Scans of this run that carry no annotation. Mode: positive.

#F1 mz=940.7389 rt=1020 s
(325.088, 79), (760.683, 89), (778.690, 999), (779.692, 519), (780.697, 131), (940.737, 66)

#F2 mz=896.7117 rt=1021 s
(716.655, 166), (717.656, 71), (734.665, 999), (735.668, 515), (736.671, 104), (896.716, 147)

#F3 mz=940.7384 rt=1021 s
(325.090, 60), (760.681, 78), (761.682, 34), (778.692, 999), (779.695, 490), (780.696, 124), (940.741, 63)

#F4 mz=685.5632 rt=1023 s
(133.098, 101), (135.116, 102), (149.133, 110), (163.147, 77), (173.132, 96), (191.177, 344), (192.182, 128), (205.192, 297), (217.194, 140), (219.134, 340), (409.381, 999), (410.383, 549), (411.386, 118), (623.482, 116)

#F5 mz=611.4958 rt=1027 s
(109.102, 817), (123.119, 360), (137.129, 670), (161.132, 262), (163.151, 428), (191.177, 532), (192.186, 292), (203.179, 358), (219.209, 255), (257.228, 312), (271.239, 284), (273.252, 273), (409.377, 999), (410.381, 787)

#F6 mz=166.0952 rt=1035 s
(83.062, 37), (124.087, 910), (125.073, 88), (125.089, 66), (148.084, 73), (149.076, 48), (150.064, 46), (166.097, 999)

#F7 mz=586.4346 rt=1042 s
(137.134, 22), (191.181, 26), (265.178, 104), (266.178, 23), (283.189, 136), (284.193, 27), (418.252, 22), (474.315, 290), (475.319, 80), (530.374, 645), (531.379, 238), (531.430, 21), (532.383, 26), (586.438, 999)

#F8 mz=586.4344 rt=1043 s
(191.179, 32), (247.166, 23), (265.177, 129), (266.183, 18), (283.188, 200), (284.191, 39), (474.312, 237), (475.316, 81), (530.374, 572), (531.377, 197), (531.445, 21), (532.378, 28), (551.499, 19), (586.437, 999)

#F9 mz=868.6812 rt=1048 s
(261.220, 33), (688.624, 169), (689.626, 77), (706.634, 999), (707.638, 498), (708.643, 111), (868.686, 65)

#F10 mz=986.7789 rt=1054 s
(259.205, 115), (276.231, 124), (277.215, 110), (294.243, 73), (770.701, 364), (771.706, 168), (788.713, 999), (789.714, 501), (790.716, 114), (806.723, 257), (807.728, 123), (950.763, 463), (951.767, 292), (952.766, 70)

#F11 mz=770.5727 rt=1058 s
(267.086, 273), (283.081, 157), (285.095, 620), (307.080, 305), (325.091, 296), (341.158, 465), (381.153, 999), (382.158, 193), (437.217, 590), (453.281, 177), (511.290, 158), (567.351, 317), (583.420, 181), (623.416, 150)

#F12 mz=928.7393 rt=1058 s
(730.672, 206), (731.676, 98), (748.683, 999), (749.686, 520), (750.689, 135), (766.689, 47), (910.735, 101), (911.733, 58)

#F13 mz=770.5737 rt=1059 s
(265.070, 252), (267.086, 311), (283.080, 309), (285.096, 637), (307.080, 301), (325.091, 348), (339.143, 240), (341.160, 456), (381.154, 999), (437.216, 585), (453.283, 239), (511.291, 214), (567.353, 310), (583.420, 288)

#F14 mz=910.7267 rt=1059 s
(261.221, 34), (408.165, 60), (730.669, 160), (731.675, 85), (748.683, 999), (748.773, 40), (749.685, 502), (750.688, 123), (910.730, 111)

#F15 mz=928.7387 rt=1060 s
(730.673, 176), (731.676, 88), (748.684, 999), (749.687, 427), (750.688, 104), (910.732, 93), (911.735, 54)

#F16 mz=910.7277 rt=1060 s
(261.222, 40), (351.108, 32), (408.167, 53), (730.671, 172), (731.672, 90), (748.682, 999), (749.685, 512), (750.688, 123), (910.732, 111)

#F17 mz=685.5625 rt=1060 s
(109.102, 255), (149.131, 199), (177.162, 127), (191.177, 780), (192.181, 170), (203.178, 197), (205.194, 251), (217.192, 156), (219.137, 189), (239.056, 157), (253.108, 281), (409.383, 999), (410.385, 919), (411.382, 202)

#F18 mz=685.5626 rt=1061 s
(133.109, 99), (149.130, 104), (191.180, 453), (192.185, 216), (203.179, 147), (205.194, 362), (217.192, 129), (219.139, 248), (239.056, 172), (253.107, 304), (295.121, 101), (409.381, 999), (410.384, 826), (411.388, 140)

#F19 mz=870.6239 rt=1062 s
(305.101, 147), (323.112, 999), (324.116, 146), (379.174, 403), (380.173, 255), (397.184, 356), (436.235, 252), (437.238, 149), (509.310, 629), (510.313, 162), (621.434, 157), (681.460, 214), (706.634, 166), (793.582, 168)

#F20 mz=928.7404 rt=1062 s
(730.672, 200), (731.674, 101), (748.683, 999), (749.685, 445), (750.687, 106), (910.734, 87), (911.738, 53)

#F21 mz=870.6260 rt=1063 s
(323.111, 999), (379.174, 401), (380.173, 313), (397.185, 367), (436.233, 340), (437.236, 167), (509.310, 750), (510.314, 231), (621.438, 238), (681.458, 318), (706.634, 200), (793.580, 272), (794.587, 173), (870.628, 176)

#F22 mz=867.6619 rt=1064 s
(323.111, 367), (362.159, 435), (379.174, 205), (380.169, 702), (397.184, 180), (436.232, 999), (437.235, 257), (492.294, 193), (509.311, 425), (548.360, 170), (566.369, 183), (678.496, 415), (679.496, 162), (867.666, 225)

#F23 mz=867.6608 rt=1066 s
(323.112, 406), (362.158, 430), (379.174, 213), (380.169, 792), (397.185, 253), (436.232, 999), (437.236, 230), (492.295, 235), (509.311, 388), (548.359, 179), (566.369, 155), (678.493, 441), (679.498, 187), (867.664, 205)

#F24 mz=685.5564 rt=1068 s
(149.058, 136), (177.053, 95), (221.044, 112), (239.054, 999), (240.057, 116), (241.069, 124), (257.063, 229), (295.116, 305), (313.126, 576), (315.142, 113), (351.177, 144), (425.252, 619), (426.255, 198), (537.377, 129)

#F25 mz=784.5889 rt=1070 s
(235.095, 165), (279.085, 942), (280.087, 132), (297.095, 625), (298.099, 96), (353.158, 999), (354.161, 173), (409.220, 332), (410.222, 105), (465.282, 269), (521.348, 118), (595.418, 405), (596.421, 152), (651.484, 108)

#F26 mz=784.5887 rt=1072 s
(235.096, 157), (279.085, 953), (280.087, 144), (297.095, 630), (298.098, 87), (353.157, 999), (354.161, 212), (409.220, 320), (410.223, 89), (465.281, 278), (521.343, 129), (595.419, 474), (596.424, 158), (651.479, 84)

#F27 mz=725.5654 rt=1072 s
(135.116, 234), (149.129, 123), (189.160, 195), (191.180, 300), (203.177, 137), (205.190, 297), (217.191, 386), (231.210, 123), (407.360, 211), (408.371, 142), (409.383, 999), (410.389, 307), (425.375, 219), (426.378, 127)

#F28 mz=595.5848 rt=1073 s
(115.089, 222), (124.121, 196), (147.115, 199), (261.185, 570), (273.249, 219), (299.301, 999), (309.321, 302), (310.325, 567), (311.315, 328), (328.335, 412), (351.334, 351), (537.532, 979), (578.563, 415), (593.596, 446)

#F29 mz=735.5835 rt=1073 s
(173.131, 43), (257.224, 245), (258.229, 79), (327.226, 92), (329.247, 98), (391.255, 305), (392.263, 105), (409.268, 144), (410.270, 50), (521.393, 999), (522.396, 385), (605.453, 135), (651.531, 48), (735.585, 314)

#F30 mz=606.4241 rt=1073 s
(83.089, 176), (96.090, 176), (115.085, 392), (149.054, 363), (153.059, 170), (175.130, 448), (219.173, 999), (220.181, 332), (291.227, 172), (351.296, 201), (509.353, 170), (537.550, 181), (563.224, 598), (564.225, 225)

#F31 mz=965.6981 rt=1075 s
(400.179, 64), (418.184, 999), (419.189, 221), (436.194, 135), (474.246, 339), (475.249, 90), (492.256, 504), (493.261, 115), (530.311, 60), (604.382, 507), (605.385, 212), (716.508, 137), (776.527, 109), (965.695, 136)

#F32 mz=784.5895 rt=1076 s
(235.095, 86), (279.085, 484), (280.087, 72), (297.095, 665), (298.098, 106), (336.142, 92), (353.158, 999), (354.160, 202), (409.220, 182), (465.283, 169), (521.346, 64), (595.418, 349), (596.423, 127), (707.543, 73)

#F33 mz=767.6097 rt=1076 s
(278.138, 251), (322.126, 999), (323.129, 176), (334.201, 66), (340.137, 261), (378.189, 315), (379.192, 93), (396.200, 718), (397.201, 133), (452.260, 100), (508.325, 414), (509.328, 109), (564.386, 82), (620.449, 73)

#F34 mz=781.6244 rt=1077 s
(235.094, 81), (279.084, 455), (290.138, 65), (297.095, 770), (336.142, 549), (337.143, 98), (353.158, 999), (354.157, 99), (392.205, 205), (409.220, 153), (410.216, 147), (465.283, 149), (522.341, 139), (595.419, 276)

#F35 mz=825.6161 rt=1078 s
(111.115, 27), (123.115, 23), (297.102, 23), (325.088, 98), (353.154, 39), (437.202, 30), (552.502, 20), (646.621, 91), (647.603, 26), (664.619, 545), (665.624, 225), (822.697, 35), (823.658, 101), (825.615, 999)

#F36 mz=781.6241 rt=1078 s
(279.085, 407), (297.096, 999), (336.143, 598), (337.145, 92), (353.158, 976), (354.156, 86), (392.205, 271), (409.220, 215), (410.215, 227), (465.284, 130), (483.293, 96), (522.341, 171), (595.420, 323), (707.546, 77)

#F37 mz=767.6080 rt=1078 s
(276.121, 84), (278.137, 305), (304.119, 81), (322.126, 999), (323.130, 180), (340.137, 246), (378.190, 455), (379.192, 101), (396.200, 547), (397.204, 115), (452.264, 104), (508.324, 527), (509.331, 168), (620.452, 114)

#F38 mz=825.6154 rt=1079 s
(307.083, 35), (325.090, 111), (646.612, 117), (647.618, 36), (664.624, 999), (665.629, 346), (666.629, 58), (823.656, 41), (825.616, 482)

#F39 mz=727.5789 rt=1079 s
(102.089, 315), (109.101, 357), (135.115, 230), (145.099, 292), (149.134, 338), (163.148, 259), (191.179, 448), (203.176, 283), (409.382, 999), (410.381, 469), (425.372, 340), (427.396, 301), (427.410, 190), (727.574, 937)

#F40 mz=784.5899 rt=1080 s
(207.101, 64), (279.085, 402), (297.096, 873), (298.099, 141), (336.143, 117), (353.159, 999), (354.161, 222), (409.221, 164), (410.220, 63), (465.283, 188), (483.296, 122), (595.419, 378), (596.423, 148), (707.543, 115)

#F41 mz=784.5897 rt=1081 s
(279.086, 426), (280.088, 65), (297.097, 817), (298.099, 137), (336.143, 108), (353.160, 999), (354.162, 208), (409.221, 155), (465.285, 212), (466.285, 60), (483.295, 132), (595.422, 388), (596.424, 148), (707.546, 111)

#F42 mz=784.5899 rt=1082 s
(279.086, 513), (280.089, 74), (297.097, 917), (298.100, 151), (336.144, 95), (353.160, 999), (354.163, 234), (409.223, 208), (410.221, 75), (465.285, 250), (483.295, 120), (595.422, 421), (596.426, 162), (707.548, 120)

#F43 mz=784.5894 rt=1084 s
(279.086, 561), (280.089, 86), (297.097, 946), (298.100, 144), (336.144, 113), (353.159, 999), (354.162, 226), (409.222, 260), (410.223, 84), (465.285, 268), (483.296, 123), (595.422, 412), (596.423, 156), (707.546, 130)

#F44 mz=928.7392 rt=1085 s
(296.257, 62), (748.684, 250), (749.686, 110), (766.694, 999), (767.696, 484), (768.699, 120), (928.744, 54)

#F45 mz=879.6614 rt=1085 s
(374.159, 429), (375.161, 92), (392.170, 632), (393.174, 125), (448.232, 999), (449.235, 230), (504.293, 233), (560.359, 144), (578.370, 167), (690.496, 402), (691.501, 153), (720.649, 195), (802.616, 111), (879.668, 194)

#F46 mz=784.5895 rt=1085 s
(279.085, 570), (297.096, 943), (298.099, 157), (336.143, 127), (353.159, 999), (354.162, 220), (409.222, 251), (410.221, 82), (465.284, 240), (466.285, 77), (483.294, 103), (595.422, 395), (596.425, 134), (707.547, 149)

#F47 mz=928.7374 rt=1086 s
(296.257, 51), (748.682, 240), (749.686, 113), (766.693, 999), (767.695, 529), (768.699, 111), (928.744, 59)

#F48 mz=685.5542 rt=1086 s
(149.059, 95), (177.054, 56), (239.054, 999), (240.058, 131), (241.066, 65), (257.064, 92), (295.117, 181), (313.127, 113), (369.189, 59), (409.382, 58), (410.388, 58), (425.252, 126), (481.314, 85), (537.377, 91)

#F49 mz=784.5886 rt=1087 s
(279.086, 493), (297.096, 999), (298.099, 165), (336.144, 102), (353.158, 654), (354.161, 128), (409.221, 312), (410.223, 100), (465.284, 294), (466.288, 88), (595.421, 310), (596.421, 103), (707.544, 176), (708.547, 91)

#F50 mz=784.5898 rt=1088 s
(279.085, 480), (297.096, 999), (298.099, 167), (353.159, 483), (354.162, 100), (409.221, 317), (410.223, 91), (465.284, 280), (466.289, 85), (483.293, 81), (595.420, 313), (596.423, 119), (707.545, 227), (708.549, 101)

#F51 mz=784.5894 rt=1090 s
(279.085, 493), (280.089, 72), (297.096, 999), (298.099, 161), (353.158, 674), (354.161, 132), (409.221, 293), (465.284, 316), (466.288, 90), (483.293, 114), (595.421, 413), (596.423, 150), (707.545, 234), (708.548, 108)

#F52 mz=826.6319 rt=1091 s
(263.089, 56), (307.079, 280), (325.091, 999), (326.094, 122), (343.101, 80), (437.215, 225), (438.218, 58), (455.226, 106), (549.342, 42), (567.350, 189), (568.355, 53), (679.477, 238), (680.481, 94), (826.631, 79)

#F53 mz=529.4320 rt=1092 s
(95.086, 75), (109.104, 76), (121.062, 261), (121.100, 88), (137.132, 133), (149.131, 167), (191.179, 122), (203.181, 70), (205.194, 113), (219.207, 130), (271.238, 88), (409.380, 999), (410.385, 493), (529.431, 76)

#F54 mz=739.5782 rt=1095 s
(109.101, 60), (117.090, 88), (137.128, 70), (149.131, 66), (177.163, 57), (205.194, 94), (233.177, 72), (247.145, 165), (249.135, 80), (327.139, 65), (407.366, 62), (409.380, 184), (443.383, 58), (739.581, 999)

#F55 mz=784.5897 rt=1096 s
(279.084, 458), (297.095, 999), (298.096, 118), (335.147, 107), (353.158, 665), (354.161, 136), (409.220, 348), (465.285, 366), (466.281, 123), (521.350, 124), (595.421, 448), (596.426, 192), (707.547, 421), (708.550, 167)

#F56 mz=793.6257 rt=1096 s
(181.048, 221), (258.147, 109), (304.154, 55), (348.143, 999), (349.146, 201), (366.154, 77), (404.205, 446), (405.209, 83), (422.215, 321), (423.219, 83), (478.278, 57), (534.341, 250), (535.346, 88), (646.465, 94)

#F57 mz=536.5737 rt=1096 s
(81.074, 9), (109.102, 9), (261.218, 9), (279.229, 42), (280.234, 8), (281.295, 118), (282.279, 91), (283.280, 15), (299.304, 167), (300.308, 43), (501.465, 6), (519.490, 5), (521.524, 7), (536.576, 999)

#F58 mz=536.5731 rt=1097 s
(95.085, 9), (109.101, 8), (111.120, 8), (123.116, 10), (223.171, 7), (261.225, 7), (279.232, 61), (280.233, 16), (281.292, 66), (282.280, 65), (283.285, 14), (299.304, 132), (300.305, 20), (536.576, 999)

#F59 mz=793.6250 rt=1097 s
(181.048, 219), (258.148, 100), (348.143, 999), (349.146, 203), (366.154, 105), (404.206, 445), (405.210, 93), (422.217, 289), (423.220, 76), (478.281, 86), (534.341, 266), (535.344, 105), (590.402, 68), (646.468, 87)

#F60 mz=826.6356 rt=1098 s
(263.090, 58), (279.086, 61), (307.079, 304), (308.082, 50), (325.091, 999), (326.093, 188), (343.102, 90), (437.215, 185), (438.220, 38), (455.227, 147), (567.352, 145), (568.360, 53), (679.478, 158), (680.479, 67)

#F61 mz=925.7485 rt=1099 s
(261.220, 38), (744.686, 232), (745.691, 112), (746.693, 31), (762.698, 999), (763.701, 572), (764.705, 162), (925.752, 57)

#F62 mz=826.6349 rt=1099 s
(263.091, 47), (279.086, 35), (307.081, 285), (308.085, 40), (325.090, 999), (326.095, 163), (343.102, 73), (437.217, 167), (438.218, 43), (455.229, 125), (549.338, 40), (567.352, 142), (679.478, 122), (680.484, 77)

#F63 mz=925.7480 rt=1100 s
(261.219, 36), (278.246, 34), (744.687, 229), (745.689, 112), (746.691, 35), (762.697, 999), (763.701, 553), (764.702, 147), (925.752, 54)

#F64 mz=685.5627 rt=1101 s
(109.101, 245), (149.131, 142), (185.079, 145), (191.178, 711), (192.178, 142), (205.193, 355), (219.137, 130), (239.059, 149), (253.069, 219), (409.381, 999), (410.388, 762), (411.397, 204), (413.287, 147), (523.476, 236)

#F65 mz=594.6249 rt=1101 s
(81.086, 60), (97.107, 56), (108.088, 63), (113.067, 79), (153.172, 57), (207.174, 59), (233.171, 71), (279.161, 163), (310.314, 88), (327.337, 168), (504.221, 83), (536.575, 999), (537.583, 190), (594.627, 66)

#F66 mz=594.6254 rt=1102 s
(133.086, 56), (149.133, 73), (163.151, 60), (191.179, 74), (235.162, 69), (279.160, 90), (281.234, 79), (310.307, 132), (310.313, 201), (327.303, 58), (327.329, 82), (536.573, 999), (537.530, 55), (537.574, 214)

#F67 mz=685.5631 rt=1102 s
(109.101, 143), (149.132, 202), (185.078, 174), (191.178, 737), (192.185, 162), (205.192, 250), (206.204, 179), (217.195, 185), (239.051, 201), (253.068, 229), (254.073, 188), (409.381, 999), (410.385, 836), (441.317, 167)

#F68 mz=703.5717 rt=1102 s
(181.049, 286), (182.053, 191), (209.076, 159), (253.069, 912), (254.073, 999), (255.077, 828), (256.081, 157), (272.085, 179), (273.083, 178), (309.135, 126), (310.134, 171), (328.148, 196), (329.149, 178), (409.384, 362)

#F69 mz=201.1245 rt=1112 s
(107.049, 160), (107.086, 57), (117.073, 121), (131.085, 174), (132.089, 45), (133.097, 39), (145.065, 505), (157.103, 65), (159.079, 309), (160.099, 37), (173.130, 48), (174.130, 49), (183.119, 164), (201.124, 999)

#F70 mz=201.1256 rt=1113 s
(107.050, 144), (107.083, 43), (117.069, 49), (127.037, 37), (130.065, 40), (131.087, 96), (145.063, 410), (155.086, 42), (156.136, 47), (159.081, 282), (173.098, 45), (173.135, 82), (183.144, 42), (201.124, 999)

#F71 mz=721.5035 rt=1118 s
(177.163, 50), (195.173, 36), (229.193, 29), (231.211, 20), (407.366, 37), (409.385, 28), (425.378, 172), (426.383, 49), (551.326, 24), (607.390, 116), (608.396, 31), (663.455, 534), (664.455, 135), (721.508, 999)

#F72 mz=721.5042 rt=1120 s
(177.162, 23), (195.174, 20), (229.193, 18), (231.212, 16), (407.363, 16), (425.377, 81), (426.382, 32), (551.326, 10), (607.392, 61), (608.399, 15), (663.453, 335), (664.459, 86), (721.508, 999)

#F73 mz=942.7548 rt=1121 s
(296.258, 67), (762.698, 219), (763.701, 109), (780.709, 999), (781.712, 417), (782.715, 100), (942.761, 38)

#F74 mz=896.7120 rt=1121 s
(230.139, 68), (231.138, 33), (232.112, 34), (261.217, 40), (278.246, 32), (716.655, 149), (717.656, 50), (734.667, 999), (734.769, 34), (735.669, 549), (736.680, 110), (896.719, 71)

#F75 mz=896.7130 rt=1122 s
(230.140, 52), (231.134, 35), (716.659, 124), (717.656, 62), (734.664, 999), (734.772, 30), (735.671, 446), (736.671, 97), (896.718, 75)

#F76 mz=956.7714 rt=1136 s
(261.219, 44), (278.245, 32), (379.100, 64), (453.174, 36), (758.701, 242), (759.705, 110), (776.710, 999), (777.716, 517), (778.717, 117), (938.763, 80), (939.765, 40)

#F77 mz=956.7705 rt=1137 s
(261.219, 38), (379.100, 40), (758.701, 226), (759.703, 121), (776.712, 999), (777.715, 535), (778.717, 138), (938.764, 73), (939.761, 38)

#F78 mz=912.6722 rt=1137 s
(311.111, 280), (351.106, 827), (407.168, 721), (408.168, 283), (425.179, 644), (464.229, 273), (481.242, 999), (482.244, 233), (537.306, 593), (593.366, 317), (723.502, 487), (724.505, 202), (750.694, 318), (835.625, 193)

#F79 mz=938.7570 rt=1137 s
(758.700, 180), (759.705, 78), (776.711, 999), (777.714, 491), (778.719, 93)

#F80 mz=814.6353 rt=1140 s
(267.085, 94), (295.080, 233), (313.091, 602), (367.138, 135), (369.154, 999), (370.156, 153), (387.166, 160), (425.216, 185), (443.228, 165), (481.280, 149), (499.290, 170), (555.353, 234), (611.415, 210), (667.478, 190)

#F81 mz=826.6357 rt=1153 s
(263.089, 83), (307.079, 306), (325.091, 297), (381.153, 999), (382.155, 193), (437.216, 273), (438.219, 76), (455.225, 125), (567.353, 316), (568.355, 85), (623.413, 104), (666.637, 301), (667.641, 74), (679.476, 120)

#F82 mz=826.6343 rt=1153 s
(307.080, 273), (325.090, 349), (381.152, 999), (382.154, 208), (437.216, 312), (438.216, 73), (455.227, 121), (493.278, 99), (567.351, 318), (568.354, 111), (623.412, 126), (666.635, 332), (667.642, 85), (679.478, 156)

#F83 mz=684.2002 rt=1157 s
(167.054, 126), (221.084, 107), (225.041, 148), (239.094, 388), (295.101, 102), (299.059, 156), (355.068, 565), (356.069, 165), (359.027, 291), (409.380, 156), (429.089, 999), (430.088, 449), (431.086, 209), (684.203, 547)

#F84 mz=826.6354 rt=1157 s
(263.090, 102), (283.079, 120), (285.095, 190), (307.080, 328), (325.090, 370), (381.153, 999), (382.156, 211), (437.216, 287), (455.226, 118), (493.278, 90), (567.352, 256), (568.357, 89), (623.416, 116), (679.477, 136)

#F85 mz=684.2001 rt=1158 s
(167.055, 96), (221.083, 117), (225.041, 122), (239.093, 356), (295.101, 86), (299.059, 139), (355.069, 509), (356.069, 173), (359.026, 254), (360.026, 83), (429.088, 999), (430.088, 405), (431.085, 213), (684.202, 562)

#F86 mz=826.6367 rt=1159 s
(263.089, 77), (285.096, 200), (307.081, 286), (325.091, 394), (381.154, 999), (382.156, 196), (437.216, 272), (438.218, 73), (455.225, 125), (493.277, 92), (567.352, 306), (568.355, 91), (623.417, 140), (679.477, 143)

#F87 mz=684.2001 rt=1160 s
(167.054, 101), (221.083, 100), (225.042, 106), (239.093, 360), (295.101, 95), (299.061, 149), (355.069, 503), (356.069, 164), (359.026, 292), (360.026, 90), (429.087, 999), (430.088, 423), (431.086, 202), (684.201, 466)

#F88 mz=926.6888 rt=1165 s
(323.112, 999), (324.113, 171), (341.121, 210), (362.158, 158), (380.169, 232), (381.173, 101), (383.131, 97), (435.238, 132), (453.248, 415), (454.251, 102), (565.373, 355), (566.375, 119), (677.496, 94), (737.517, 123)

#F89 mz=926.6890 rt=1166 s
(323.112, 999), (324.114, 159), (341.122, 213), (362.158, 156), (380.169, 272), (381.172, 120), (435.236, 129), (453.247, 453), (454.250, 108), (492.294, 84), (565.372, 396), (566.377, 134), (677.499, 83), (737.518, 115)

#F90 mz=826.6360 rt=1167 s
(285.096, 299), (307.080, 252), (325.092, 602), (381.154, 999), (382.157, 191), (397.222, 280), (437.216, 301), (455.229, 230), (493.281, 210), (511.289, 201), (567.354, 391), (623.414, 227), (639.485, 221), (679.480, 263)

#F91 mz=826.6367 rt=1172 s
(307.077, 288), (325.089, 780), (326.093, 115), (381.152, 999), (382.156, 206), (399.163, 113), (437.213, 177), (493.275, 182), (511.289, 259), (567.350, 301), (623.411, 329), (624.414, 121), (679.478, 138), (735.537, 165)

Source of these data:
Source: Euphorbia fiherenensis
Instrument: Maxis II q-TOF
Preparation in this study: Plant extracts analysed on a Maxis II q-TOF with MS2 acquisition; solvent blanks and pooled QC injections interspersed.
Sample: material: trunk
Project: Various plant parts
Tags: Euphorbia, LC-MS
